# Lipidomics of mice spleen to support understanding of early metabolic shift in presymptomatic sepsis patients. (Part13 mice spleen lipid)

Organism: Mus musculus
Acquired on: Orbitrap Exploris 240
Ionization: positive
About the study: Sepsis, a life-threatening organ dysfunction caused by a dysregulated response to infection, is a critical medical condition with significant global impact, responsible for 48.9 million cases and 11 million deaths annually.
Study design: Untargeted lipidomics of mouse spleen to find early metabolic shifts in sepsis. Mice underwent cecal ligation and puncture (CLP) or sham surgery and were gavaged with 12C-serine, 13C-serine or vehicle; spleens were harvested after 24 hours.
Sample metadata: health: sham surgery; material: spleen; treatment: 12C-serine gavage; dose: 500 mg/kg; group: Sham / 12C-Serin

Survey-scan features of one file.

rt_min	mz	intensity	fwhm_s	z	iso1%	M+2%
0.55	243.183	2.0e7	3	2	31	-
0.56	485.359	1.1e7	3	1	29	-
0.56	384.772	1.1e7	3	2	49	-
0.57	202.180	3.3e7	3	1	13	-
0.57	432.280	1.1e7	3	1	21	-
0.57	409.184	7.2e6	3	1	17	-
0.58	283.175	8.1e7	3	1	13	2
0.58	316.212	5.1e7	3	1	18	-
0.58	344.228	3.8e7	3	1	17	4
0.58	239.149	3.3e7	3	1	10	1
0.58	300.201	2.6e7	3	1	13	9
0.58	321.131	2.5e7	3	1	14	-
0.58	327.201	2.5e7	3	1	15	3
0.58	388.254	2.4e7	3	1	20	-
0.58	365.157	1.7e7	3	1	14	7
0.58	277.105	1.5e7	3	1	12	-
0.58	305.157	1.3e7	3	1	11	-
0.58	261.131	8.2e6	3	-	-	-
0.58	300.217	7.5e6	3	1	18	-
0.59	599.390	1.8e7	3	1	33	-
0.60	221.111	7.0e7	3	1	12	4
0.61	238.099	6.0e8	4	1	14	33
0.61	207.057	2.7e7	4	1	13	35
0.61	220.089	1.6e7	4	1	18	32
0.61	441.788	8.4e6	3	2	51	-
0.62	202.078	9.8e6	5	-	-	-
0.65	430.243	2.1e7	5	1	22	3
0.71	205.079	8.8e7	3	1	12	4
0.71	471.073	1.1e7	3	1	27	54
0.72	376.259	1.1e7	4	1	23	-
0.73	460.269	2.1e8	5	1	28	5
0.73	449.348	3.1e7	4	1	31	5
0.73	453.167	2.9e7	5	1	31	8
0.73	393.286	1.6e7	3	1	24	-
0.74	415.211	8.8e8	4	1	26	5
0.74	432.238	2.9e8	4	1	28	4
0.74	846.442	5.5e7	3	1	52	15
0.74	474.285	5.2e7	6	1	34	6
0.74	281.138	2.5e7	4	1	17	-
0.74	458.253	2.5e7	3	1	28	-
0.74	295.118	1.5e7	4	1	15	-
0.74	437.193	1.4e7	5	1	31	-
0.74	397.201	1.3e7	4	1	21	-
0.74	867.371	7.7e6	3	1	78	21
0.75	488.300	4.2e8	4	1	34	6
0.75	202.078	1.7e7	5	1	13	-
0.75	502.316	7.0e6	5	1	33	-
0.78	250.119	1.6e7	3	1	13	-
0.85	288.253	1.9e7	3	1	17	2
0.86	245.111	8.0e6	3	1	12	5
0.88	223.064	1.2e7	3	-	-	-
0.94	288.253	2.0e7	3	1	18	2
1.05	544.340	2.3e7	4	1	30	6
1.05	702.500	6.5e6	4	1	39	10
1.07	225.043	2.0e7	4	-	-	-
1.07	658.474	7.4e6	4	1	35	10
1.08	297.082	1.6e8	4	1	22	14
1.08	223.064	1.1e8	4	-	-	-
1.08	389.112	8.6e7	4	1	33	18
1.08	299.062	7.1e7	4	1	20	13
1.08	371.101	5.3e7	4	1	30	18
1.08	281.051	2.1e7	4	-	-	-
1.08	434.170	2.0e7	4	1	32	19
1.08	520.340	1.8e7	4	1	28	4
1.08	224.062	1.5e7	4	1	7	5
1.08	411.094	1.4e7	5	1	28	21
1.08	225.060	1.2e7	4	-	-	-
1.08	355.070	1.1e7	4	1	31	20
1.08	427.068	9.6e6	5	1	28	27
1.08	202.078	7.0e6	4	1	9	-
1.09	614.447	8.7e6	4	1	32	8
1.10	570.421	8.1e6	4	1	29	8
1.12	526.395	6.3e6	3	1	29	4
1.32	400.342	1.1e7	5	1	24	4
1.35	496.340	3.8e7	4	1	28	5
1.41	529.399	1.6e7	4	1	34	-
1.42	371.101	2.9e8	5	1	32	19
1.42	297.082	2.6e8	5	-	-	-
1.42	223.064	2.3e8	4	-	-	-
1.42	445.120	2.1e8	5	1	38	25
1.42	480.157	1.3e8	5	1	41	25
1.42	299.062	1.1e8	4	-	-	-
1.42	299.078	3.6e7	5	1	16	5
1.42	281.051	3.0e7	4	-	-	-
1.42	300.061	2.3e7	5	-	-	-
1.42	467.125	1.3e7	5	1	30	-
1.42	429.089	1.2e7	4	1	34	25
1.42	248.059	9.1e6	4	-	-	-
1.42	282.051	6.8e6	5	-	-	-
1.43	463.130	5.7e8	5	1	42	26
1.43	298.082	5.2e7	5	-	-	-
1.43	355.070	3.8e7	5	1	30	17
1.43	225.043	3.1e7	4	-	-	-
1.43	224.063	2.9e7	4	1	9	6
1.43	225.061	2.2e7	5	-	-	-
1.43	202.078	2.1e7	5	1	11	-
1.43	301.058	1.3e7	5	1	22	-
1.43	227.022	8.8e6	4	-	-	-
1.44	508.188	7.8e7	6	1	41	23
1.44	522.204	1.3e7	6	-	-	-
1.44	604.363	1.1e7	4	1	37	-
1.44	531.274	7.3e6	3	1	40	-
1.45	485.112	2.4e7	6	1	40	28
1.45	501.086	1.6e7	7	1	41	36
1.83	358.368	1.2e7	4	1	24	3
1.88	523.097	6.4e6	4	1	48	33
1.91	524.371	1.7e7	5	1	29	6
2.00	559.131	2.4e7	7	1	54	32
2.00	577.103	7.1e6	7	1	55	36
2.00	225.061	6.6e6	5	-	-	-
2.01	554.176	1.5e9	5	1	51	33
2.01	371.101	1.3e9	5	1	32	17
2.01	537.149	3.6e8	5	1	45	33
2.01	519.139	1.2e8	5	1	44	31
2.01	355.070	1.2e8	5	1	29	19
2.01	582.207	9.0e7	7	1	48	37
2.01	223.064	7.4e7	5	-	-	-
2.01	225.043	2.3e7	5	-	-	-
2.01	445.120	2.2e7	5	1	42	25
2.01	375.095	2.0e7	5	1	18	-
2.01	299.062	1.9e7	5	1	18	20
2.01	315.093	1.8e7	5	1	26	12
2.01	297.082	1.7e7	5	1	24	18
2.01	596.223	1.7e7	8	1	61	37
2.01	224.063	1.3e7	3	-	-	-
2.01	281.051	9.4e6	5	1	21	24
2.01	285.010	6.5e6	5	-	-	-
2.02	202.078	4.7e7	4	1	14	-
2.02	203.086	9.0e6	3	-	-	-
2.02	227.022	7.0e6	5	-	-	-
2.04	575.105	1.9e7	8	1	53	-
2.05	284.331	1.1e7	4	-	-	-
2.17	686.574	1.4e7	5	1	42	10
2.17	353.266	1.3e7	3	1	20	2
2.17	745.514	8.9e6	5	1	47	12
2.19	691.530	1.3e7	6	1	42	10
2.24	371.101	1.3e8	5	1	34	19
2.24	355.070	2.0e7	5	1	30	18
2.25	440.410	8.1e7	5	1	31	5
2.28	540.124	7.0e6	7	1	45	32
2.36	519.139	6.3e6	5	1	47	31
2.42	429.089	1.1e7	5	1	39	25
2.42	582.207	7.8e6	5	1	53	32
2.90	649.124	2.1e7	8	-	-	-
2.91	651.123	7.9e6	8	-	-	-
2.92	613.167	5.3e7	6	1	44	19
2.92	225.060	1.9e7	6	-	-	-
2.92	241.074	1.1e7	6	-	-	-
2.92	299.062	1.0e7	6	-	-	-
2.92	285.010	7.1e6	5	-	-	-
2.92	268.978	6.8e6	4	-	-	-
2.93	628.195	2.8e9	6	1	60	44
2.93	371.101	2.8e8	6	1	33	18
2.93	223.064	1.9e8	6	-	-	-
2.93	611.168	1.3e8	6	-	-	-
2.93	656.226	9.6e7	8	1	60	43
2.93	445.120	9.0e7	6	1	40	26
2.93	612.169	8.2e7	6	-	-	-
2.93	593.158	6.7e7	7	1	60	47
2.93	355.070	5.4e7	6	1	35	20
2.93	224.062	2.7e7	6	1	11	-
2.93	203.086	1.9e7	4	-	-	-
2.93	389.112	1.8e7	6	1	37	-
2.93	225.043	1.6e7	6	-	-	-
2.93	429.089	6.9e6	6	-	-	-
2.93	297.083	6.9e6	5	-	-	-
2.93	684.257	6.3e6	8	1	61	46
2.94	202.078	6.6e7	4	1	11	-
2.95	633.150	1.7e7	6	1	65	43
2.95	671.243	1.2e7	8	-	-	-
2.95	672.241	9.5e6	8	1	43	-
2.96	670.242	1.7e7	8	-	-	-
2.96	650.125	1.1e7	8	-	-	-
3.05	614.142	1.1e7	5	1	56	-
3.15	742.637	1.5e7	5	1	48	12
3.15	747.592	1.0e7	5	1	44	11
3.15	801.576	8.8e6	4	1	50	13
3.16	381.298	3.5e7	3	1	23	3
3.20	614.143	3.6e7	4	1	56	41
3.21	593.158	6.2e6	5	-	-	-
3.22	550.235	1.5e7	3	1	44	30
3.23	445.120	2.7e8	4	1	42	25
3.23	522.204	2.4e8	4	1	46	26
3.23	429.089	1.5e7	4	1	34	23
3.23	505.178	7.6e6	4	1	44	30
3.23	202.078	6.4e6	5	-	-	-
3.27	554.176	5.0e7	4	1	48	32
3.27	519.139	2.9e7	4	-	-	-
3.27	520.139	1.6e7	3	-	-	-
3.27	447.099	9.5e6	4	1	40	26
3.27	521.138	9.4e6	3	1	37	11
3.28	468.441	5.2e7	4	1	31	5
3.28	524.129	1.1e7	3	1	45	30
3.28	503.108	1.0e7	4	1	48	25
3.29	507.103	6.8e6	4	1	44	31
3.29	568.192	6.6e6	3	1	52	35
3.30	656.226	6.5e6	4	1	59	40
3.33	371.316	1.6e7	3	1	23	3
3.33	393.298	6.4e6	4	1	25	4
3.43	371.101	5.9e7	3	1	32	18
3.43	478.178	5.3e7	3	1	44	27
3.43	297.082	9.4e6	4	-	-	-
3.43	355.070	6.5e6	4	1	29	19
3.45	656.226	1.0e7	3	1	55	-
3.45	593.158	6.9e6	4	1	56	-
3.45	521.118	6.4e6	4	1	49	31
3.46	630.172	3.7e7	4	1	58	42
3.46	658.203	2.3e7	3	1	61	44
3.46	538.145	1.7e7	3	1	46	32
3.46	595.135	9.3e6	4	1	55	39
3.46	635.128	7.3e6	4	1	53	40
3.57	538.144	1.8e8	3	1	51	33
3.57	521.118	1.4e8	3	1	49	32
3.57	299.062	6.7e6	4	-	-	-
3.58	566.176	1.7e7	3	1	49	33
3.69	532.391	1.8e7	4	1	37	8
3.71	540.426	7.3e6	3	1	38	-
3.73	759.277	2.1e7	6	1	71	-
3.74	730.245	8.1e7	6	1	63	49
3.74	359.028	1.6e7	4	1	22	-
3.75	702.214	4.2e9	5	1	65	51
3.75	445.120	7.8e7	5	1	36	25
3.75	667.177	7.8e7	5	1	52	45
3.75	371.101	6.6e7	5	1	31	16
3.75	685.187	4.6e7	5	1	65	48
3.75	223.064	3.3e7	5	-	-	-
3.75	429.089	3.0e7	4	1	30	16
3.75	315.093	2.3e7	5	1	33	-
3.75	707.168	2.3e7	5	1	52	45
3.75	723.142	2.1e7	7	1	61	57
3.75	297.082	1.8e7	5	1	20	14
3.75	704.293	1.5e7	5	-	-	-
3.75	299.062	1.4e7	4	1	28	-
3.75	203.086	1.4e7	5	-	-	-
3.75	745.264	1.3e7	7	-	-	-
3.75	463.131	1.2e7	5	1	35	27
3.75	746.260	1.1e7	6	1	40	-
3.75	519.139	9.7e6	4	1	51	-
3.75	225.043	8.9e6	6	-	-	-
3.75	703.110	8.8e6	5	-	-	-
3.75	285.010	8.7e6	3	-	-	-
3.75	729.224	8.2e6	4	-	-	-
3.76	202.078	6.8e7	5	1	11	-
3.76	355.070	3.1e7	4	1	25	19
3.76	758.276	3.0e7	6	-	-	-
3.76	268.978	6.2e6	4	-	-	-
3.77	744.262	1.7e7	7	-	-	-
3.77	671.174	7.6e6	5	-	-	-
3.78	593.158	3.9e7	5	1	48	40
3.79	628.195	2.1e7	6	-	-	-
3.79	629.195	1.4e7	6	1	58	32
3.93	338.342	4.0e7	4	1	23	3
3.93	675.676	3.3e7	4	1	49	13
3.95	688.162	3.0e7	5	1	66	51
4.04	732.222	1.0e7	4	1	70	54
4.04	669.155	8.4e6	4	1	67	50
4.04	822.147	7.6e6	5	1	75	65
4.07	538.181	8.2e6	6	1	51	33
4.10	470.420	8.2e6	4	1	30	5
4.12	667.176	5.0e7	4	1	64	47
4.12	595.137	1.3e7	4	-	-	-
4.12	338.342	9.9e6	5	1	23	-
4.12	730.245	9.6e6	5	1	64	51
4.12	596.139	8.4e6	5	1	61	-
4.15	596.223	7.1e8	5	1	55	38
4.15	519.139	1.0e8	5	1	47	31
4.15	624.254	2.1e7	5	1	55	31
4.15	371.101	7.6e6	5	1	35	19
4.15	503.107	6.3e6	5	1	53	23
4.16	202.078	8.0e6	5	1	12	-
4.19	822.147	6.2e6	4	1	78	59
4.20	642.210	1.0e7	4	1	61	43
4.30	538.181	6.4e6	5	1	48	36
4.36	762.180	1.3e8	7	1	71	59
4.37	822.147	7.9e6	5	1	77	65
4.38	790.212	1.3e7	6	1	69	57
4.46	552.197	1.3e8	5	1	52	35
4.46	371.101	2.4e7	5	1	30	18
4.46	445.120	9.3e6	6	1	42	24
4.51	801.552	7.6e6	5	1	53	16
4.55	640.195	7.2e6	5	1	62	44
4.56	612.163	3.5e8	4	1	56	43
4.56	595.137	1.7e7	4	1	55	39
4.72	552.197	2.3e7	4	1	46	31
4.73	835.293	1.3e7	8	-	-	-
4.75	202.078	5.3e7	6	1	13	-
4.75	355.070	2.1e7	6	1	39	25
4.75	783.185	1.2e7	6	1	51	26
4.75	808.261	1.1e7	8	1	41	-
4.75	803.245	7.1e6	6	-	-	-
4.76	776.232	4.0e9	6	1	73	59
4.76	741.195	6.7e7	5	1	65	48
4.76	371.101	2.5e7	6	1	32	19
4.76	445.120	1.7e7	6	1	42	23
4.76	359.028	1.2e7	4	-	-	-
4.76	782.186	1.2e7	5	-	-	-
4.76	429.089	1.2e7	5	1	38	21
4.76	203.086	1.1e7	6	-	-	-
4.76	223.064	7.6e6	5	-	-	-
4.76	225.043	7.3e6	5	-	-	-
4.76	503.108	7.1e6	5	1	49	-
4.76	836.294	7.1e6	8	1	36	-
4.76	297.082	6.2e6	5	-	-	-
4.77	797.161	2.3e7	8	1	66	50
4.77	299.062	1.7e7	5	1	28	-
4.77	777.307	1.5e7	6	-	-	-
4.77	781.186	1.4e7	6	-	-	-
4.77	389.112	8.1e6	6	1	41	-
4.78	804.264	9.8e7	8	1	63	46
4.78	777.159	2.0e7	5	-	-	-
4.79	818.281	2.1e7	8	1	70	60
4.80	832.295	3.9e7	8	1	80	65
4.81	726.530	1.4e7	5	1	44	14
4.81	670.468	1.3e7	4	1	66	-
4.86	552.197	1.4e7	5	1	51	29
4.93	762.180	2.0e8	5	1	71	58
4.93	745.154	8.3e6	5	1	73	61
4.93	790.211	8.0e6	5	1	76	58
4.94	702.214	7.5e6	49	-	-	-
4.97	836.199	1.4e7	5	1	74	64
5.01	519.139	9.2e6	5	1	49	30
5.02	568.457	7.7e6	5	1	39	9
5.26	686.182	2.3e7	5	1	63	47
5.26	669.155	8.1e6	5	1	63	47
5.30	762.180	1.9e8	5	1	71	59
5.30	804.226	9.8e6	7	1	72	59
5.30	783.110	8.9e6	7	-	-	-
5.30	767.135	8.7e6	6	1	67	58
5.30	784.110	7.2e6	6	-	-	-
5.30	818.242	6.2e6	5	1	74	57
5.31	790.211	3.0e7	6	1	68	61
5.32	612.200	1.0e7	7	1	55	41
5.40	940.229	6.2e6	5	1	89	69
5.41	698.273	3.6e7	5	1	64	47
5.42	670.242	8.0e8	6	1	62	46
5.42	593.157	2.4e7	6	1	55	40
5.42	912.197	1.5e7	6	1	91	72
5.42	202.078	7.8e6	6	1	10	-
5.43	355.070	7.0e6	6	1	31	18
5.47	716.229	8.6e6	5	1	70	50
5.55	762.180	3.8e7	5	1	70	61
5.55	790.212	1.8e7	5	1	73	58
5.55	818.242	6.2e6	5	1	78	62
5.67	912.197	2.0e7	7	1	85	76
5.67	940.228	9.1e6	6	1	86	74
5.67	968.260	6.4e6	7	1	87	77
5.68	612.200	1.1e7	7	1	59	42
5.75	686.182	2.3e8	6	1	65	52
5.75	742.245	2.1e7	5	1	67	52
5.75	780.554	7.6e6	7	1	49	14
5.77	836.199	2.1e7	5	1	73	66
5.84	912.197	3.8e7	6	1	83	77
5.85	968.260	1.3e7	7	1	94	80
5.85	940.228	1.0e7	7	1	84	77
5.88	626.215	2.2e8	6	1	60	44
5.88	371.101	1.1e7	7	1	32	20
5.88	654.247	8.0e6	6	1	60	42
5.98	762.180	4.1e7	6	1	73	59
5.99	756.554	9.5e6	8	1	48	15
5.99	790.212	6.7e6	5	1	71	62
6.00	593.158	1.8e7	6	1	57	38
6.08	702.214	2.3e7	5	1	67	49
6.08	685.187	1.4e7	5	-	-	-
6.08	686.186	1.0e7	6	-	-	-
6.08	687.185	8.4e6	5	1	48	19
6.08	595.136	7.7e6	5	1	59	44
6.09	806.570	2.5e7	6	1	49	13
6.14	892.299	2.2e7	10	1	75	-
6.14	359.029	9.7e6	7	1	32	22
6.14	895.301	7.4e6	10	1	52	-
6.14	285.010	6.7e6	7	-	-	-
6.14	891.277	6.7e6	8	-	-	-
6.15	815.214	2.9e7	7	1	83	66
6.15	851.167	1.4e7	8	-	-	-
6.15	852.165	1.3e7	7	1	54	-
6.15	371.101	9.6e6	7	1	32	17
6.16	850.252	3.2e9	8	1	80	68
6.16	202.078	4.0e7	6	1	10	-
6.16	445.120	8.5e6	6	-	-	-
6.16	203.086	7.1e6	8	-	-	-
6.17	878.283	7.7e7	10	-	-	-
6.17	880.282	5.3e7	10	1	54	27
6.17	355.070	2.0e7	6	1	27	-
6.17	871.180	1.7e7	9	1	73	87
6.17	299.062	1.2e7	8	1	34	-
6.17	268.978	8.2e6	8	-	-	-
6.17	857.199	7.5e6	7	1	69	32
6.18	906.314	6.5e7	9	1	83	72
6.19	894.301	1.3e7	10	-	-	-
6.19	877.262	7.7e6	7	-	-	-
6.21	879.284	6.4e7	10	-	-	-
6.24	564.251	8.0e6	5	1	44	28
6.26	626.216	2.5e7	5	1	58	41
6.29	730.245	1.7e7	7	1	69	52
6.30	702.214	1.6e8	6	1	66	50
6.30	595.137	3.6e7	6	1	54	41
6.31	685.187	4.2e7	6	1	65	52
6.31	723.143	7.2e6	8	1	62	63
6.32	744.260	7.1e6	8	1	64	49
6.33	912.197	8.6e6	6	1	81	72
